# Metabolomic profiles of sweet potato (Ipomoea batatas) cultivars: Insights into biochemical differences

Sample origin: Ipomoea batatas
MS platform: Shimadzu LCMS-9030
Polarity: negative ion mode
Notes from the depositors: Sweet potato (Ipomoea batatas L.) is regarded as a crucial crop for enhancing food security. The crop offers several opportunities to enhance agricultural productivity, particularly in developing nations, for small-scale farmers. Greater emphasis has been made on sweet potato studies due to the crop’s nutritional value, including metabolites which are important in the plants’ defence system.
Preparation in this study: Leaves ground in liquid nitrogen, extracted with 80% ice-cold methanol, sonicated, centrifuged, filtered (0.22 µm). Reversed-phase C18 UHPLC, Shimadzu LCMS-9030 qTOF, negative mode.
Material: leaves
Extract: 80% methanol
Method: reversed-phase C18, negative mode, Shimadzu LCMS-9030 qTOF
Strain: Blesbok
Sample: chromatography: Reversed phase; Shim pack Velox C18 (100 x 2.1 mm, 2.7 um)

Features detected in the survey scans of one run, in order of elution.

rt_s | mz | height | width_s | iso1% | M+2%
255 | 421.2079 | 1.3e3 | 5 | - | -
255 | 689.2488 | 9.9e2 | 6 | - | -
255 | 673.2528 | 1.6e3 | 7 | - | -
255 | 557.2621 | 1.3e3 | 3 | - | -
255 | 493.2096 | 3.2e3 | 8 | - | -
255 | 595.2046 | 1.7e3 | 4 | - | -
255 | 291.0918 | 1.6e3 | 4 | - | -
255 | 627.2697 | 1.4e3 | 6 | - | -
255 | 623.3289 | 1.0e3 | 5 | - | -
256 | 895.1427 | 2.6e3 | 5 | 50 | -
256 | 298.9878 | 2.0e3 | 3 | - | -
256 | 603.2971 | 1.6e3 | 2 | - | -
256 | 560.1877 | 1.5e3 | 6 | - | -
256 | 618.2286 | 1.3e3 | 11 | - | -
256 | 741.2382 | 1.2e3 | 11 | - | -
256 | 549.2380 | 1.1e3 | 4 | - | -
256 | 784.2609 | 1.2e3 | 6 | - | -
256 | 393.1229 | 1.1e3 | 5 | - | -
256 | 456.1635 | 9.9e2 | 4 | - | -
256 | 521.2072 | 9.6e2 | 4 | - | -
256 | 785.2535 | 9.2e2 | 2 | - | -
256 | 953.1853 | 1.6e3 | 4 | - | -
256 | 561.1969 | 1.2e3 | 8 | - | -
256 | 781.0176 | 1.0e3 | 4 | - | -
256 | 959.2306 | 1.0e3 | 5 | - | -
256 | 617.2636 | 1.9e3 | 6 | 57 | -
256 | 549.3286 | 9.8e2 | 7 | - | -
256 | 509.2064 | 9.7e2 | 2 | - | -
257 | 581.2166 | 2.2e3 | 11 | - | -
257 | 400.9957 | 1.3e3 | 4 | - | -
257 | 531.1148 | 1.1e3 | 7 | - | -
257 | 685.2510 | 1.0e3 | 7 | - | -
257 | 595.1444 | 9.6e2 | 6 | - | -
257 | 613.2472 | 9.0e2 | 2 | - | -
257 | 447.0012 | 3.4e3 | 6 | 23 | -
257 | 299.0564 | 3.3e3 | 5 | 20 | -
257 | 783.2570 | 2.4e3 | 7 | - | -
257 | 805.3321 | 2.2e3 | 5 | 47 | -
257 | 533.2409 | 1.9e3 | 11 | - | -
257 | 752.2338 | 1.1e3 | 4 | - | -
257 | 457.2455 | 1.1e3 | 10 | - | -
257 | 575.1697 | 2.2e3 | 5 | 34 | -
257 | 641.2353 | 1.5e3 | 3 | - | -
257 | 489.2666 | 1.0e3 | 5 | - | -
257 | 605.3189 | 1.3e3 | 7 | - | -
257 | 457.1757 | 2.3e3 | 6 | 25 | -
257 | 751.2306 | 2.1e3 | 5 | - | -
257 | 545.2037 | 1.8e3 | 6 | - | -
257 | 597.2210 | 1.6e3 | 7 | - | -
257 | 578.2127 | 1.0e3 | 2 | - | -
258 | 756.2496 | 1.8e3 | 6 | - | -
258 | 629.2269 | 1.0e3 | 6 | - | -
258 | 601.2841 | 9.8e2 | 6 | - | -
258 | 654.3516 | 9.3e2 | 4 | - | -
258 | 775.2292 | 1.8e3 | 6 | - | -
258 | 382.0145 | 1.4e3 | 4 | - | -
258 | 545.2975 | 1.3e3 | 6 | - | -
258 | 648.2204 | 1.1e3 | 6 | - | -
258 | 589.1940 | 3.3e3 | 5 | 33 | -
258 | 469.1760 | 3.3e3 | 5 | - | -
258 | 622.2094 | 1.8e3 | 2 | - | -
258 | 547.3133 | 1.9e3 | 9 | 39 | -
258 | 571.2351 | 1.1e3 | 8 | - | -
258 | 775.2864 | 1.1e3 | 8 | - | -
259 | 589.1940 | 3.3e3 | 5 | 33 | -
259 | 507.2387 | 1.8e3 | 2 | - | -
259 | 771.3078 | 1.4e3 | 5 | - | -
259 | 298.9846 | 1.3e3 | 1 | - | -
259 | 385.0269 | 1.2e3 | 4 | - | -
259 | 561.2833 | 1.2e3 | 8 | - | -
259 | 601.2756 | 1.2e3 | 3 | - | -
259 | 613.2493 | 9.0e2 | 2 | - | -
259 | 495.2001 | 2.2e3 | 8 | - | -
259 | 379.1211 | 1.3e3 | 1 | - | -
259 | 744.2617 | 1.2e3 | 6 | - | -
259 | 317.1431 | 3.6e3 | 5 | - | -
259 | 305.0634 | 2.6e3 | 5 | 24 | -
259 | 770.3044 | 2.6e3 | 5 | - | -
259 | 376.2065 | 1.5e3 | 4 | - | -
259 | 281.1062 | 1.1e3 | 4 | - | -
259 | 601.1911 | 9.0e2 | 7 | - | -
260 | 621.2206 | 3.2e3 | 7 | 57 | -
260 | 711.3596 | 3.0e3 | 5 | 39 | -
260 | 209.1184 | 1.5e3 | 4 | - | -
260 | 943.6487 | 1.5e3 | 5 | - | -
260 | 523.1861 | 1.2e3 | 8 | - | -
260 | 966.6632 | 1.9e3 | 5 | 60 | -
260 | 467.1937 | 1.6e3 | 5 | - | -
260 | 903.6684 | 1.4e3 | 5 | 63 | -
260 | 371.0321 | 1.4e3 | 4 | - | -
260 | 753.3777 | 1.2e3 | 3 | - | -
260 | 553.2593 | 9.0e2 | 4 | - | -
260 | 511.1830 | 3.4e3 | 5 | 34 | -
260 | 743.2588 | 3.1e3 | 5 | - | -
260 | 439.1521 | 2.8e3 | 5 | - | -
260 | 578.2779 | 1.7e3 | 2 | - | -
260 | 404.9707 | 1.5e3 | 3 | - | -
260 | 623.2383 | 1.4e3 | 4 | - | -
260 | 412.1442 | 9.0e2 | 5 | - | -
260 | 515.2477 | 1.7e3 | 3 | - | -
260 | 447.2243 | 1.6e3 | 9 | - | -
260 | 615.2502 | 1.0e3 | 5 | - | -
260 | 318.1467 | 9.0e2 | 5 | - | -
261 | 483.2013 | 2.5e3 | 9 | - | -
261 | 485.2002 | 1.2e3 | 9 | - | -
261 | 615.1750 | 1.2e3 | 4 | - | -
261 | 699.2693 | 1.3e3 | 6 | - | -
261 | 440.1558 | 9.9e2 | 4 | - | -
261 | 641.2263 | 9.0e2 | 4 | - | -
261 | 390.1931 | 2.3e3 | 6 | - | -
261 | 597.2813 | 1.5e3 | 7 | 52 | -
261 | 533.2977 | 1.1e3 | 10 | - | -
261 | 583.2390 | 1.1e3 | 3 | - | -
261 | 662.2561 | 1.1e3 | 18 | - | -
261 | 417.2137 | 1.9e3 | 6 | 39 | -
261 | 410.0272 | 1.8e3 | 5 | - | -
261 | 535.3145 | 1.6e3 | 10 | - | -
261 | 578.2699 | 1.4e3 | 7 | - | -
261 | 565.2380 | 1.4e3 | 6 | - | -
261 | 712.2709 | 1.3e3 | 6 | - | -
262 | 710.3489 | 1.9e3 | 8 | - | -
262 | 793.2412 | 1.2e3 | 5 | 52 | -
262 | 484.2032 | 1.1e3 | 4 | - | -
262 | 591.3039 | 9.7e2 | 3 | - | -
262 | 490.2814 | 2.1e3 | 5 | - | -
262 | 604.2884 | 1.1e3 | 2 | - | -
262 | 671.2362 | 1.0e3 | 1 | - | -
262 | 577.2286 | 1.1e3 | 4 | - | -
262 | 711.2678 | 3.0e3 | 5 | - | -
262 | 669.2770 | 1.6e3 | 5 | - | -
262 | 707.3336 | 1.5e3 | 10 | - | -
262 | 761.2962 | 3.3e3 | 5 | 32 | -
262 | 563.2459 | 2.5e3 | 3 | 29 | -
262 | 573.2390 | 1.7e3 | 15 | - | -
262 | 687.2338 | 1.4e3 | 4 | - | -
262 | 785.3799 | 1.2e3 | 6 | - | -
262 | 950.3458 | 9.9e2 | 3 | - | -
262 | 491.2853 | 9.3e2 | 5 | - | -
263 | 661.2519 | 2.7e3 | 8 | - | -
263 | 675.2694 | 1.4e3 | 10 | - | -
263 | 506.2338 | 1.4e3 | 7 | - | -
263 | 507.2419 | 1.1e3 | 5 | - | -
263 | 524.1891 | 9.4e2 | 5 | - | -
263 | 435.3260 | 9.1e2 | 1 | - | -
263 | 727.2642 | 1.5e3 | 6 | - | -
263 | 477.1807 | 1.3e3 | 21 | - | -
263 | 567.2532 | 9.9e2 | 5 | - | -
263 | 578.2740 | 1.3e3 | 2 | - | -
263 | 745.2195 | 1.3e3 | 6 | - | -
264 | 367.1531 | 2.1e3 | 6 | 34 | -
264 | 717.3026 | 2.0e3 | 4 | - | -
264 | 663.3048 | 1.2e3 | 4 | - | -
264 | 737.2822 | 1.2e3 | 7 | - | -
264 | 572.2546 | 2.0e3 | 6 | - | -
264 | 583.2199 | 1.3e3 | 2 | - | -
264 | 447.2589 | 1.3e3 | 10 | - | -
264 | 397.1391 | 1.3e3 | 5 | - | -
264 | 781.2725 | 1.1e3 | 6 | - | -
264 | 455.2286 | 1.9e3 | 5 | - | -
264 | 683.2751 | 1.1e3 | 5 | - | -
264 | 649.3037 | 1.5e3 | 2 | - | -
264 | 726.2420 | 1.1e3 | 3 | - | -
264 | 739.3759 | 9.2e2 | 5 | - | -
265 | 451.2085 | 2.1e3 | 10 | - | -
265 | 573.2353 | 1.4e3 | 3 | - | -
265 | 458.1872 | 1.4e3 | 6 | - | -
265 | 617.1911 | 9.2e2 | 5 | - | -
265 | 585.1994 | 9.1e2 | 5 | - | -
265 | 511.2455 | 3.1e3 | 5 | 33 | -
265 | 396.1421 | 2.7e3 | 5 | - | -
265 | 453.2208 | 2.4e3 | 13 | - | -
265 | 789.2997 | 1.1e3 | 11 | - | -
265 | 416.1602 | 3.6e3 | 5 | 35 | -
265 | 622.2965 | 2.0e3 | 8 | - | -
265 | 541.2664 | 1.6e3 | 5 | - | -
266 | 687.2652 | 1.6e3 | 7 | - | -
266 | 632.2113 | 1.4e3 | 7 | - | -
266 | 713.2832 | 1.1e3 | 7 | - | -
266 | 407.1391 | 2.7e3 | 5 | - | -
266 | 383.1180 | 1.7e3 | 4 | - | -
266 | 623.2975 | 1.3e3 | 3 | - | -
266 | 380.9935 | 1.3e3 | 11 | - | -
266 | 370.1712 | 1.7e3 | 7 | - | -
266 | 580.2847 | 1.3e3 | 13 | - | -
266 | 649.3114 | 1.3e3 | 1 | - | -
266 | 434.3210 | 9.1e2 | 2 | - | -
267 | 751.2784 | 2.3e3 | 8 | - | -
267 | 757.2739 | 1.9e3 | 5 | - | -
267 | 401.0883 | 1.2e3 | 6 | - | -
267 | 425.1285 | 1.1e3 | 4 | - | -
267 | 499.2196 | 1.0e3 | 6 | - | -
267 | 476.2232 | 2.2e3 | 5 | - | -
267 | 414.2783 | 2.2e3 | 4 | - | -
267 | 597.2649 | 9.2e2 | 4 | - | -
267 | 669.2605 | 9.2e2 | 5 | - | -
267 | 433.2083 | 3.1e3 | 6 | - | -
267 | 495.2370 | 1.7e3 | 10 | - | -
267 | 644.2823 | 1.3e3 | 5 | - | -
267 | 583.2186 | 1.3e3 | 6 | - | -
267 | 752.2831 | 1.2e3 | 6 | - | -
